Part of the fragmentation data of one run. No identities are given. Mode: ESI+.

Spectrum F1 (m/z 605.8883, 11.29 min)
'132.9710','10'; '158.9665','18'; '175.9521','12'; '197.9760','11'; '200.9531','100'
'215.9837','12'; '226.9514','42'; '228.9600','11'; '243.9375','13'; '244.9427','12'
'265.9603','17'; '336.9280','26'; '337.8683','10'; '342.1507','12'; '362.9356','12'
'370.9680','11'; '375.3467','12'; '401.9191','13'

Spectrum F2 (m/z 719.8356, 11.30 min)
'158.9664','23'; '174.9413','24'; '226.9513','100'; '242.9237','29'; '243.9417','32'
'265.9625','38'; '297.1235','19'; '310.9290','18'; '333.9509','35'; '362.9265','35'
'378.9410','18'; '379.9082','39'; '380.9193','17'; '404.9090','28'; '430.9091','23'
'462.8755','18'; '465.2348','18'; '591.7100','18'

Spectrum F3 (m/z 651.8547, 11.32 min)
'135.0023','15'; '158.9619','21'; '174.9261','19'; '200.9518','13'; '226.9523','100'
'227.9573','12'; '243.9398','27'; '265.9628','28'; '309.1663','14'; '327.0433','15'
'362.9276','18'; '378.9105','14'; '430.9178','19'; '448.9030','15'; '449.1645','14'
'464.3867','15'; '516.2717','14'; '649.4240','13'

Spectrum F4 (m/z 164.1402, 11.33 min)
'89.0364','8'; '94.0655','8'; '106.0662','8'; '107.0743','9'; '108.0774','8'
'120.0827','30'; '121.0876','11'; '126.8959','9'; '131.0715','9'; '134.0651','11'
'134.0957','78'; '135.1034','100'; '136.1073','9'; '148.1144','10'; '149.1197','22'
'150.1233','10'; '162.1245','14'; '164.1410','18'

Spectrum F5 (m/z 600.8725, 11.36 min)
'158.9613','14'; '200.9505','14'; '216.9206','8'; '226.9526','100'; '243.9501','11'
'265.9633','8'; '358.1554','8'; '362.9233','9'; '363.9258','8'; '386.3531','10'
'394.8897','14'; '406.9178','9'; '430.9155','52'; '431.9278','9'; '472.2609','10'
'498.9063','10'; '559.4327','10'; '578.6972','9'

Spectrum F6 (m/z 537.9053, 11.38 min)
'129.9881','51'; '158.9666','47'; '165.0530','14'; '169.1588','14'; '197.9774','18'
'200.9529','100'; '202.0381','22'; '216.9216','13'; '218.9223','14'; '226.9517','32'
'265.9630','18'; '281.1037','20'; '347.1881','17'; '375.9655','24'; '377.2439','16'
'387.2237','16'; '425.1855','14'; '507.3208','16'

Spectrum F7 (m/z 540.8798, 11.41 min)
'129.9815','12'; '158.9660','24'; '200.9515','100'; '201.1750','13'; '213.0453','14'
'226.9511','40'; '243.9405','16'; '265.9676','20'; '268.9757','16'; '270.9801','19'
'336.9231','37'; '339.0064','14'; '363.9063','15'; '404.9254','27'; '447.8882','12'
'473.8878','13'; '498.3125','12'; '539.3574','15'

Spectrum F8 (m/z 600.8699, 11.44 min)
'90.9731','9'; '158.9637','18'; '190.9232','10'; '200.9510','19'; '226.9512','100'
'256.1195','11'; '256.9578','9'; '294.9361','18'; '329.2409','9'; '336.9373','10'
'362.9214','34'; '363.9316','10'; '394.8792','9'; '430.9116','28'; '464.9682','10'
'498.9020','15'; '538.9231','9'; '570.8650','10'

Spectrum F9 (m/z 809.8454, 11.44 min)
'135.0052','17'; '150.1248','29'; '158.9633','33'; '200.9485','39'; '226.9496','100'
'242.9229','18'; '265.9619','39'; '294.9416','18'; '333.9430','14'; '336.9242','25'
'354.1754','15'; '362.9246','21'; '401.9358','21'; '404.9117','15'; '430.9161','21'
'469.9232','34'; '472.9016','22'; '540.8879','20'

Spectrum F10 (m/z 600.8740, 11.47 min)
'158.9622','34'; '160.9710','11'; '200.9589','13'; '226.9497','100'; '242.9183','12'
'252.9738','14'; '265.9623','11'; '310.9568','12'; '328.8919','11'; '341.1525','17'
'362.9255','44'; '404.9216','14'; '420.8678','16'; '430.9153','36'; '431.9634','13'
'465.2059','15'; '488.8584','14'; '566.8864','16'

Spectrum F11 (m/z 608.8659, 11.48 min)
'158.9700','18'; '200.9495','81'; '201.0532','22'; '216.9286','15'; '226.9501','83'
'227.9550','16'; '265.9614','45'; '268.9397','18'; '294.9344','15'; '333.9385','14'
'334.9615','16'; '336.9254','100'; '347.1964','16'; '404.9190','28'; '430.9093','44'
'431.9138','14'; '498.9169','15'; '563.2924','14'

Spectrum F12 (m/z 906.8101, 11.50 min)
'226.9507','49'; '243.9271','9'; '294.9365','31'; '362.9243','53'; '430.9108','100'
'431.9213','18'; '463.8798','10'; '498.8965','55'; '500.9105','14'; '514.8608','8'
'566.8848','23'; '634.8828','18'; '635.1385','9'; '635.8969','8'; '702.8376','10'
'702.8820','9'; '706.5295','8'; '899.8228','8'

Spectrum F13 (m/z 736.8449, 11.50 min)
'158.9630','62'; '197.9693','26'; '216.9283','21'; '226.9502','100'; '227.9601','23'
'294.9453','26'; '325.0626','20'; '331.1878','20'; '362.9211','44'; '402.2672','28'
'430.9112','61'; '462.8902','22'; '499.8934','34'; '524.9117','21'; '544.3571','20'
'566.8851','21'; '702.8549','22'; '708.8218','21'

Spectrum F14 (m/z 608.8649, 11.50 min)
'158.9638','12'; '159.9674','8'; '200.9505','100'; '218.9643','8'; '226.9498','34'
'227.9556','9'; '242.9198','8'; '242.9459','10'; '259.9241','11'; '265.9585','22'
'268.9588','9'; '270.9764','8'; '307.9352','8'; '329.2344','9'; '336.9285','18'
'362.9230','23'; '363.9277','7'; '606.3925','11'

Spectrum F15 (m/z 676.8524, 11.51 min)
'158.9663','21'; '197.9805','18'; '200.9505','29'; '226.9485','100'; '265.9659','29'
'266.9613','23'; '336.9261','91'; '362.9254','18'; '393.2881','20'; '401.9390','34'
'404.9163','48'; '404.9550','19'; '430.9040','21'; '472.8941','34'; '473.9076','19'
'474.9285','20'; '560.8570','19'; '608.8679','19'

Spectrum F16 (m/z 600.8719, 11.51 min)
'158.9601','33'; '200.9401','10'; '226.9501','100'; '227.9541','14'; '243.9489','14'
'294.9408','32'; '326.9023','10'; '349.1046','11'; '362.9290','58'; '363.9126','13'
'396.9096','12'; '401.9410','11'; '430.9157','73'; '474.9350','10'; '498.8973','24'
'533.4634','11'; '567.8730','12'; '598.3966','16'

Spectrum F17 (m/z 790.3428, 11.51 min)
'158.9626','33'; '200.9533','18'; '226.9497','100'; '242.9273','16'; '294.9398','28'
'311.9363','17'; '362.9223','35'; '430.9149','35'; '447.9071','33'; '465.2052','19'
'498.9007','39'; '515.8897','34'; '540.8864','24'; '566.8823','25'; '583.8569','20'
'585.8880','18'; '627.8977','21'; '634.8836','34'

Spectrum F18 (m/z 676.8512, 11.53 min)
'158.9630','27'; '200.9518','59'; '226.9529','48'; '228.9593','20'; '265.9588','37'
'266.9703','21'; '316.1761','24'; '336.9260','100'; '337.9623','19'; '362.9445','21'
'393.3027','22'; '401.9432','29'; '404.9144','82'; '469.9167','45'; '472.8944','37'
'540.8860','25'; '674.5744','21'; '674.6261','23'

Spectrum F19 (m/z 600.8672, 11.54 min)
'158.9661','26'; '200.9493','17'; '226.9505','100'; '227.9512','9'; '294.9361','20'
'326.8909','8'; '328.8983','8'; '336.9255','14'; '362.9245','31'; '364.9505','11'
'394.9000','9'; '430.9125','52'; '432.9249','12'; '498.8974','17'; '499.9138','7'
'502.8634','8'; '535.2910','7'; '566.8862','7'

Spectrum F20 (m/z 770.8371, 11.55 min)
'158.9652','11'; '174.1378','3'; '226.9509','100'; '228.9557','6'; '269.9669','3'
'294.9372','13'; '362.9278','42'; '364.9439','3'; '430.9131','33'; '430.9777','4'
'431.9129','6'; '495.1195','3'; '498.8980','6'; '499.9109','3'; '532.8640','3'
'566.8914','5'; '702.8603','3'

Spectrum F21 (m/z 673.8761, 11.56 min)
'130.9956','17'; '150.1266','10'; '158.9673','26'; '200.9505','100'; '217.1551','13'
'226.9521','32'; '264.9450','12'; '265.9628','34'; '266.9674','12'; '309.9585','11'
'313.0741','11'; '330.9825','14'; '333.9653','13'; '336.9233','47'; '362.9355','12'
'379.9177','11'; '448.9380','13'; '613.5518','12'

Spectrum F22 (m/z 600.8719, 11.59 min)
'90.9768','15'; '190.9222','13'; '226.9525','100'; '226.9862','14'; '227.9707','15'
'259.1276','12'; '293.1819','14'; '302.9809','14'; '321.2083','14'; '327.9020','14'
'362.9278','25'; '363.9277','12'; '382.8996','13'; '430.7919','12'; '430.9172','57'
'498.8985','16'; '502.9137','14'; '566.8896','13'

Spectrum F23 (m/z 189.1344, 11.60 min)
'105.0681','16'; '117.0646','15'; '133.0696','16'; '133.0880','14'; '134.0982','100'
'135.0994','15'; '136.1033','16'; '144.0854','13'; '149.1188','49'; '149.1529','15'
'150.1218','28'; '157.0892','12'; '158.0960','18'; '159.0885','27'; '160.1117','14'
'162.1250','15'; '174.1064','13'; '174.1308','14'

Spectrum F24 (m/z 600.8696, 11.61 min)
'158.9626','20'; '226.9528','100'; '227.9518','15'; '265.9632','12'; '270.9762','20'
'294.9364','32'; '294.9612','13'; '296.9588','11'; '362.9241','36'; '363.9371','11'
'396.8892','13'; '430.9166','49'; '431.9207','15'; '438.8375','10'; '490.8864','11'
'498.8976','15'; '502.8828','11'; '566.8879','15'

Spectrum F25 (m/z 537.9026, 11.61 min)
'129.9883','38'; '135.0004','12'; '158.9619','28'; '197.9752','15'; '200.9517','100'
'226.9486','23'; '230.9305','13'; '232.8944','15'; '242.9280','13'; '268.9314','13'
'269.0783','14'; '335.0282','13'; '336.9290','16'; '396.7094','19'; '400.8983','17'
'455.2175','13'; '506.8613','12'; '536.3566','13'

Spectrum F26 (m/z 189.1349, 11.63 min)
'91.0553','13'; '121.0905','15'; '133.0740','15'; '134.0951','100'; '134.1183','15'
'135.1019','31'; '136.1054','15'; '148.1093','10'; '149.0773','21'; '149.1188','59'
'149.1453','14'; '150.1227','18'; '159.1007','15'; '160.0929','20'; '171.0960','21'
'173.1037','14'; '174.1217','16'; '175.0974','20'

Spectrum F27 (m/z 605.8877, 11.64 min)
'106.9468','15'; '158.9613','18'; '171.0681','17'; '197.9755','19'; '200.9528','72'
'226.9503','55'; '232.9153','17'; '242.9250','22'; '265.9612','100'; '267.9708','17'
'294.9246','16'; '341.1201','17'; '405.8138','15'; '430.9266','18'; '537.4024','15'
'571.4039','15'; '576.3764','19'; '587.4564','15'

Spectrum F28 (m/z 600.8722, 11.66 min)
'158.9611','71'; '200.9545','15'; '216.9216','14'; '226.9498','100'; '227.9566','33'
'261.1118','13'; '261.1745','14'; '294.9382','44'; '303.1841','15'; '327.8827','15'
'352.0269','15'; '362.9254','66'; '395.2236','13'; '430.9117','40'; '431.9154','23'
'432.9242','28'; '498.9123','25'; '566.8859','15'

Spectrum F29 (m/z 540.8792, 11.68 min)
'90.9776','12'; '129.9855','31'; '132.9870','12'; '135.0066','20'; '150.1315','11'
'158.9618','21'; '197.9725','22'; '200.9516','100'; '201.9551','17'; '202.9518','13'
'226.9526','28'; '243.9438','12'; '265.9567','26'; '267.0613','11'; '271.9718','16'
'455.3788','17'; '492.5367','12'; '524.8230','12'

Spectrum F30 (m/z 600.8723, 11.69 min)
'158.9614','21'; '174.9424','13'; '200.9534','26'; '226.9509','100'; '234.9550','13'
'294.9798','15'; '295.9479','16'; '328.8967','14'; '336.9248','13'; '361.1595','13'
'362.9283','41'; '362.9848','17'; '364.9321','14'; '420.8774','14'; '430.9095','64'
'437.1880','14'; '500.9420','14'; '566.8986','15'

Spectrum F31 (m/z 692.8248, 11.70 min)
'158.9658','29'; '200.9527','21'; '216.9243','66'; '220.0653','22'; '226.9516','100'
'227.9597','20'; '265.9568','32'; '284.9091','19'; '352.8899','17'; '354.8999','20'
'362.9202','38'; '419.8657','19'; '420.8940','19'; '421.9071','20'; '444.9119','17'
'488.8779','18'; '521.2595','22'; '572.8665','21'

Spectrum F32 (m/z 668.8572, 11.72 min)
'158.9642','34'; '226.9526','100'; '265.9689','18'; '294.9406','18'; '301.1438','16'
'320.1566','14'; '362.9224','54'; '378.8907','16'; '394.8844','13'; '397.9036','15'
'430.9107','33'; '465.8862','12'; '498.9002','32'; '533.2182','16'; '537.3529','15'
'566.8883','26'; '604.4175','12'; '636.8844','12'

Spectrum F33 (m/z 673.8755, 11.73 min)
'129.9904','13'; '158.9606','17'; '175.0347','19'; '200.9523','75'; '226.9514','100'
'227.9584','17'; '242.9233','15'; '244.9241','11'; '265.9645','77'; '268.9684','11'
'333.9489','12'; '336.9241','40'; '362.9319','16'; '401.9420','11'; '404.9189','14'
'420.8736','11'; '430.9055','13'; '511.9191','21'

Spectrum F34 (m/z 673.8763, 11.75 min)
'129.9815','15'; '135.0025','17'; '158.9636','22'; '197.9700','14'; '200.9521','100'
'201.9549','16'; '222.9647','13'; '226.9506','100'; '227.9547','14'; '242.9212','19'
'265.9606','47'; '336.9283','62'; '362.9352','13'; '464.2073','15'; '467.9624','15'
'530.4634','13'; '615.4750','17'; '670.4673','17'

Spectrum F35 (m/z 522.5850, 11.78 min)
'158.1023','8'; '158.9651','27'; '162.9331','12'; '184.9782','13'; '226.9580','11'
'233.1113','11'; '249.9275','8'; '252.0842','12'; '252.8684','13'; '270.9893','13'
'289.8864','11'; '320.8665','6'; '480.3835','9'; '519.9702','6'; '522.5888','100'

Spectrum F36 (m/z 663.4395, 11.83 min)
'158.9637','26'; '226.9472','57'; '242.9211','15'; '263.1135','16'; '352.8893','14'
'417.2048','15'; '494.3557','16'; '495.2640','56'; '496.2619','37'; '497.2494','16'
'550.1299','17'; '551.3201','100'; '552.3284','36'; '553.3273','22'; '558.8369','17'
'575.5101','18'; '607.3886','82'; '608.3905','37'

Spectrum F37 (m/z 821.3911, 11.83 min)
'155.1514','7'; '158.9597','12'; '158.9823','6'; '163.1216','7'; '226.9512','18'
'270.9749','7'; '336.9343','6'; '410.8553','6'; '430.9156','8'; '437.1776','6'
'438.9562','6'; '499.9023','7'; '519.1097','6'; '537.8990','7'; '608.8649','6'
'685.4324','100'; '686.4351','30'; '688.4352','6'

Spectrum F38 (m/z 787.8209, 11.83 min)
'122.0990','28'; '123.0890','18'; '158.9594','33'; '226.9494','100'; '228.9557','20'
'265.9553','26'; '266.9982','21'; '294.9394','26'; '295.9328','19'; '311.9222','17'
'352.9151','20'; '362.9287','22'; '430.9082','26'; '447.9118','32'; '472.9109','23'
'530.9658','18'; '685.4347','28'; '785.0072','20'

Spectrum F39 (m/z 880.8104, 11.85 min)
'158.9668','16'; '215.0952','19'; '217.1044','100'; '218.1087','31'; '226.9508','35'
'352.1803','17'; '362.9294','15'; '401.9412','37'; '430.9146','27'; '469.9302','21'
'498.8949','38'; '608.8715','31'; '614.8928','17'; '674.9013','18'; '676.8610','34'
'702.8569','19'; '742.8495','15'; '744.8538','22'

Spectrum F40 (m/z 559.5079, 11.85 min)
'158.9644','9'; '162.9367','9'; '175.0344','9'; '179.0620','11'; '200.9525','13'
'216.9206','25'; '218.9229','18'; '226.9489','38'; '226.9945','12'; '242.9469','11'
'298.9130','9'; '308.9535','10'; '311.9199','9'; '344.0635','9'; '362.9262','11'
'493.3537','8'; '557.4379','12'; '559.5150','100'

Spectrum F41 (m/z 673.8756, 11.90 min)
'158.9632','29'; '200.9517','51'; '226.9500','100'; '227.9561','13'; '239.9700','16'
'265.9635','37'; '266.9598','14'; '268.9416','21'; '310.9317','14'; '336.9281','32'
'348.2491','14'; '362.9275','27'; '394.3006','16'; '402.9522','18'; '443.9359','13'
'471.2597','13'; '472.8899','14'; '514.8945','13'

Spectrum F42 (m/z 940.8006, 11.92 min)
'226.9500','100'; '270.9815','15'; '271.1945','24'; '294.9376','31'; '362.9200','69'
'363.9134','17'; '430.9160','38'; '437.2130','15'; '463.8734','15'; '473.9099','17'
'498.8876','24'; '532.8732','19'; '566.8768','23'; '696.1555','15'; '702.8605','19'
'715.5595','15'; '721.2938','15'; '828.8247','20'

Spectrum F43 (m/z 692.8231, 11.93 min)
'158.9649','39'; '197.9702','15'; '200.9514','23'; '216.9245','54'; '218.9264','28'
'226.9513','100'; '265.9631','23'; '294.9445','18'; '336.9208','14'; '352.0984','16'
'352.8987','46'; '353.2645','17'; '362.9246','18'; '404.9097','24'; '411.9027','15'
'430.9061','15'; '624.8574','20'; '690.6163','19'

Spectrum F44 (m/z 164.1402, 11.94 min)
'105.0679','6'; '106.0637','11'; '108.0756','6'; '118.0722','6'; '119.0755','6'
'120.0836','4'; '121.0866','11'; '134.0958','79'; '135.1031','100'; '136.1068','16'
'136.9495','4'; '137.0124','4'; '137.1149','6'; '146.0939','5'; '148.1100','17'
'149.1175','27'; '150.1240','8'; '164.1429','21'

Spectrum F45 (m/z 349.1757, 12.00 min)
'137.0968','29'; '186.1241','52'; '218.0539','31'; '226.0428','48'; '230.0700','36'
'232.0575','100'; '240.0560','31'; '265.1369','59'; '303.1993','65'; '326.1063','38'
'347.3505','40'

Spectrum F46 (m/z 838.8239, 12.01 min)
'158.9642','15'; '226.9520','56'; '226.9928','5'; '294.9414','15'; '358.8051','4'
'362.9278','49'; '430.9157','100'; '431.9166','7'; '432.9247','5'; '438.1729','4'
'498.9032','31'; '498.9583','6'; '500.9189','4'; '566.8834','10'; '634.8798','5'
'635.8796','6'; '702.8503','5'; '770.8920','5'

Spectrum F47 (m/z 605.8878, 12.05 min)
'129.9853','47'; '132.9898','18'; '158.9630','52'; '200.9506','78'; '201.9530','19'
'216.9302','33'; '226.8937','21'; '226.9523','59'; '264.9364','19'; '265.9659','100'
'268.9488','20'; '336.9225','34'; '362.1752','18'; '403.2023','21'; '437.1981','18'
'473.2535','24'; '569.8763','18'; '603.4498','18'

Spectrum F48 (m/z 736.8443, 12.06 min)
'158.9627','29'; '226.9512','100'; '294.9400','15'; '362.9224','51'; '367.2050','14'
'405.9299','14'; '430.9101','40'; '465.2223','14'; '488.8240','14'; '498.8970','19'
'499.9060','18'; '538.4824','19'; '566.8831','22'; '567.8815','18'; '634.8641','25'
'634.8824','31'; '635.8937','14'; '702.8537','22'

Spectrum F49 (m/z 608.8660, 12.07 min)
'148.0003','19'; '150.1312','16'; '200.9505','59'; '226.9517','69'; '242.9156','15'
'243.9434','16'; '265.9604','24'; '268.9396','19'; '294.9380','29'; '324.9200','15'
'333.9547','15'; '336.9229','100'; '362.9187','26'; '404.9121','54'; '430.9148','22'
'434.8726','15'; '447.8898','17'; '607.3231','17'

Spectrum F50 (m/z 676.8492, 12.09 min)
'176.9691','17'; '200.9521','31'; '226.9515','100'; '265.9608','31'; '268.9336','18'
'269.8678','16'; '294.9388','18'; '311.9330','19'; '336.9269','96'; '362.9313','54'
'378.9006','23'; '404.9153','78'; '406.9544','24'; '469.9167','35'; '472.8991','52'
'473.8994','38'; '540.8865','21'; '566.9039','20'

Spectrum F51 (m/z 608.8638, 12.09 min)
'200.9506','100'; '201.9578','16'; '226.9495','50'; '237.1342','13'; '242.9287','42'
'252.0914','14'; '265.9587','46'; '266.0887','15'; '268.9359','39'; '270.9751','24'
'311.1567','14'; '336.9262','94'; '404.9142','22'; '425.1900','15'; '430.9106','21'
'477.1977','16'; '541.2835','13'; '571.0934','19'

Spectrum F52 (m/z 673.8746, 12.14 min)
'129.9849','13'; '132.9857','24'; '158.9653','17'; '174.9275','15'; '176.9733','13'
'197.9724','12'; '200.9494','100'; '201.9700','12'; '226.9512','74'; '265.9589','65'
'270.9756','13'; '285.9247','12'; '336.9258','22'; '337.9220','12'; '401.9674','13'
'407.2549','13'; '430.9395','17'; '472.9088','13'

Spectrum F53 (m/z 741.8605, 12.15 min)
'129.9876','12'; '158.9664','16'; '200.9499','24'; '201.9587','13'; '226.9491','100'
'243.9414','19'; '265.9598','61'; '294.9346','19'; '336.9236','32'; '362.9212','13'
'379.9256','11'; '402.9250','13'; '404.9062','25'; '430.9135','12'; '447.8963','17'
'469.9709','12'; '472.9061','19'; '514.8783','13'

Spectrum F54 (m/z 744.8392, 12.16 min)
'134.9997','22'; '158.9666','40'; '226.9512','55'; '242.9242','22'; '265.9570','47'
'294.9305','19'; '305.9443','18'; '336.9256','57'; '362.9320','73'; '404.9101','100'
'430.9090','62'; '447.8981','19'; '469.9222','22'; '472.8996','42'; '498.9018','18'
'502.8567','18'; '540.8822','49'; '610.8884','22'

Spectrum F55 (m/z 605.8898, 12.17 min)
'129.9887','35'; '151.1249','16'; '158.9655','27'; '200.9509','100'; '202.9537','14'
'226.9489','96'; '227.9468','21'; '237.1523','15'; '249.1548','19'; '265.9596','44'
'266.9644','14'; '269.1553','15'; '310.9143','18'; '324.2199','15'; '336.9267','26'
'337.0622','14'; '380.9445','16'; '438.1810','27'

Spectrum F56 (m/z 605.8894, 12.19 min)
'129.9868','24'; '130.9867','11'; '160.9744','16'; '174.9453','11'; '197.9744','33'
'200.9540','50'; '226.9510','66'; '242.9289','14'; '265.9660','100'; '336.9256','28'
'337.9402','10'; '355.9334','14'; '364.9331','12'; '365.1384','10'; '372.8760','10'
'387.1677','11'; '404.9096','13'; '434.8907','10'

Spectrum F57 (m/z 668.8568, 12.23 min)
'81.9122','13'; '158.9654','27'; '226.9513','100'; '233.0245','14'; '243.9464','14'
'244.9265','13'; '294.9443','16'; '306.8892','15'; '312.2921','16'; '362.9226','49'
'395.1443','16'; '430.9149','45'; '431.9124','14'; '431.9515','14'; '498.8956','61'
'566.8853','40'; '634.8698','27'; '666.5405','16'

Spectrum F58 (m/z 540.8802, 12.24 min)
'129.9916','14'; '135.0116','14'; '158.9611','33'; '174.9482','11'; '183.0759','11'
'197.9745','23'; '200.9515','100'; '202.9547','10'; '218.9649','10'; '226.9553','40'
'254.9436','13'; '266.9655','13'; '268.8263','10'; '270.2803','10'; '299.1398','9'
'336.9242','13'; '408.1863','9'; '537.5951','9'

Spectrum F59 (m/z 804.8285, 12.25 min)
'158.9643','17'; '226.9507','100'; '227.9579','12'; '294.9304','11'; '362.9274','51'
'430.9155','43'; '469.9231','9'; '498.8974','30'; '500.8976','8'; '515.8832','7'
'532.8780','10'; '537.9060','11'; '566.8886','15'; '600.8705','10'; '605.9045','12'
'634.8784','11'; '702.8585','15'; '770.8541','8'

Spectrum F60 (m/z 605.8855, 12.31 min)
'129.9877','13'; '158.9637','42'; '198.9571','12'; '200.9538','100'; '201.9579','21'
'226.9482','32'; '230.9335','12'; '242.9249','13'; '243.9517','11'; '250.1560','16'
'265.9603','40'; '307.9471','15'; '310.9403','14'; '333.9555','15'; '336.9337','29'
'341.1647','16'; '367.1141','13'; '537.3295','12'

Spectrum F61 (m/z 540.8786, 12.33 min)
'129.9887','23'; '132.9912','12'; '135.0035','11'; '158.9650','12'; '173.0099','10'
'200.9504','100'; '201.9601','12'; '203.2603','11'; '226.9483','32'; '229.9359','9'
'237.1159','8'; '242.9246','16'; '243.9430','10'; '254.2878','10'; '269.9693','9'
'279.0830','10'; '374.9136','10'; '518.3356','9'

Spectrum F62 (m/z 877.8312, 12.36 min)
'218.0735','21'; '226.9487','100'; '265.9492','21'; '277.1451','21'; '294.9387','21'
'336.9227','33'; '362.9218','23'; '401.9442','36'; '404.9173','41'; '430.9138','66'
'469.9269','35'; '472.8949','41'; '498.9075','31'; '505.0428','20'; '537.9069','25'
'540.8868','29'; '605.9042','29'; '634.8804','20'

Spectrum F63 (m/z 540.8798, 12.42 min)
'106.9466','17'; '129.9844','67'; '130.9905','13'; '132.9934','13'; '135.0484','19'
'158.9649','16'; '200.9520','100'; '202.9822','15'; '226.9487','30'; '230.9327','17'
'245.0819','17'; '266.9671','12'; '270.9771','31'; '303.1558','16'; '310.9251','13'
'347.1963','20'; '385.2023','13'; '494.1793','13'

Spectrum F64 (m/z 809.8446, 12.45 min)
'129.9871','19'; '150.1281','49'; '158.9618','34'; '200.9481','28'; '226.9489','100'
'227.9547','19'; '242.9223','25'; '265.9630','50'; '294.9369','28'; '362.9231','50'
'404.9128','34'; '405.1562','18'; '422.2329','19'; '469.9183','35'; '472.9031','28'
'498.8965','35'; '507.1333','19'; '651.8626','19'

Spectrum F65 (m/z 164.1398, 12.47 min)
'91.0528','7'; '96.0805','6'; '103.0534','6'; '107.0779','8'; '120.0814','12'
'121.0870','13'; '122.0794','6'; '124.0952','8'; '134.0622','7'; '134.0969','90'
'135.1026','100'; '136.1082','6'; '136.1324','9'; '146.0961','8'; '148.1129','14'
'149.1182','20'; '150.1219','6'; '164.1400','22'

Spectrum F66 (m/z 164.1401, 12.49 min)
'94.0648','6'; '105.0535','6'; '106.0644','6'; '107.0661','5'; '115.0554','6'
'119.0716','11'; '120.0812','15'; '121.0847','17'; '130.0607','6'; '134.0955','57'
'135.1030','100'; '136.0773','7'; '136.1051','18'; '146.0961','5'; '148.1121','27'
'149.1186','20'; '162.1289','6'; '164.1409','10'

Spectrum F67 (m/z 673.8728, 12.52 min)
'129.9877','36'; '158.9641','28'; '200.9527','100'; '203.0632','15'; '226.9529','65'
'226.9896','16'; '227.9531','16'; '228.9578','15'; '235.1329','16'; '265.9622','80'
'268.9471','21'; '333.9521','22'; '336.9278','57'; '362.9275','32'; '401.9405','15'
'447.8863','20'; '472.8899','16'; '648.7794','15'

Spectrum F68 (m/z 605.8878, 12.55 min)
'128.9582','19'; '129.9898','42'; '158.9661','30'; '162.9421','19'; '172.1182','17'
'174.9478','16'; '197.9732','17'; '200.9525','100'; '226.9510','48'; '226.9778','19'
'265.9632','45'; '266.9597','31'; '267.0582','16'; '268.9576','17'; '310.9966','19'
'336.9262','23'; '353.2648','16'; '570.3400','18'

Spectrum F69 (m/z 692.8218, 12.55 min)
'130.0022','22'; '135.0075','19'; '200.9514','51'; '216.9241','51'; '226.9528','100'
'265.9604','42'; '268.9380','23'; '311.2880','35'; '336.9217','24'; '337.9232','20'
'352.8974','46'; '430.8904','20'; '453.1818','19'; '474.9115','22'; '499.9227','20'
'503.3013','19'; '656.4437','23'; '691.1526','21'

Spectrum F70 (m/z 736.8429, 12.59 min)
'90.9757','7'; '158.9617','14'; '226.9505','100'; '243.9316','8'; '294.9403','25'
'362.9287','46'; '369.0655','8'; '379.9102','8'; '393.3041','7'; '430.9117','19'
'431.9269','18'; '530.8633','9'; '551.8942','7'; '566.8867','17'; '569.8840','8'
'634.8677','12'; '634.9252','10'; '702.8633','8'

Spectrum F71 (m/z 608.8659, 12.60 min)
'106.9471','17'; '129.9886','28'; '133.9827','20'; '158.9602','38'; '197.9835','17'
'200.9515','100'; '221.9737','20'; '226.9465','55'; '227.9491','19'; '228.9568','19'
'242.9190','25'; '265.9628','40'; '266.9714','17'; '298.9204','17'; '336.9251','41'
'362.9290','18'; '408.8862','18'; '434.8861','23'

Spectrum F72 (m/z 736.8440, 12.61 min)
'158.9671','35'; '226.9510','100'; '268.9775','14'; '294.9438','15'; '362.9283','61'
'367.2101','14'; '379.3406','13'; '430.9128','47'; '462.8663','13'; '463.8871','13'
'472.9040','18'; '498.9034','44'; '530.8638','15'; '534.9066','15'; '566.8915','27'
'634.8809','20'; '694.8604','13'; '702.8758','25'

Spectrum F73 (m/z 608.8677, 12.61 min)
'108.9549','18'; '132.9758','15'; '135.0099','17'; '158.9626','66'; '197.9790','25'
'200.9518','100'; '216.9297','17'; '226.9520','63'; '232.0543','20'; '242.9180','14'
'243.9505','16'; '268.9384','16'; '270.9820','16'; '282.3153','16'; '336.9243','29'
'339.2822','22'; '362.9315','27'; '447.9105','15'

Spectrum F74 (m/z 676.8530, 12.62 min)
'158.9623','21'; '172.1114','19'; '200.9539','18'; '226.9533','70'; '265.9623','29'
'336.9273','100'; '336.9731','22'; '338.9780','26'; '362.9251','19'; '364.9331','17'
'404.9149','32'; '414.9546','22'; '430.9170','42'; '446.8876','18'; '472.9052','28'
'542.9348','18'; '542.9964','18'; '583.8818','18'

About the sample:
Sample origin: Acropora yongei
Mass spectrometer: maXis
Study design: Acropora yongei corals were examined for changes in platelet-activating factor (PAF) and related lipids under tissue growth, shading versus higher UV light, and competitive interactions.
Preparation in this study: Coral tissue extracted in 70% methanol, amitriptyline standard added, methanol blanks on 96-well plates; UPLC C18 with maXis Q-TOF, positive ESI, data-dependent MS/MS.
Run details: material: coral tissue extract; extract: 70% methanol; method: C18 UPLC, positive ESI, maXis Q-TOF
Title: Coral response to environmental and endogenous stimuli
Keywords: coral, bleaching, growth, ontogeny
Repository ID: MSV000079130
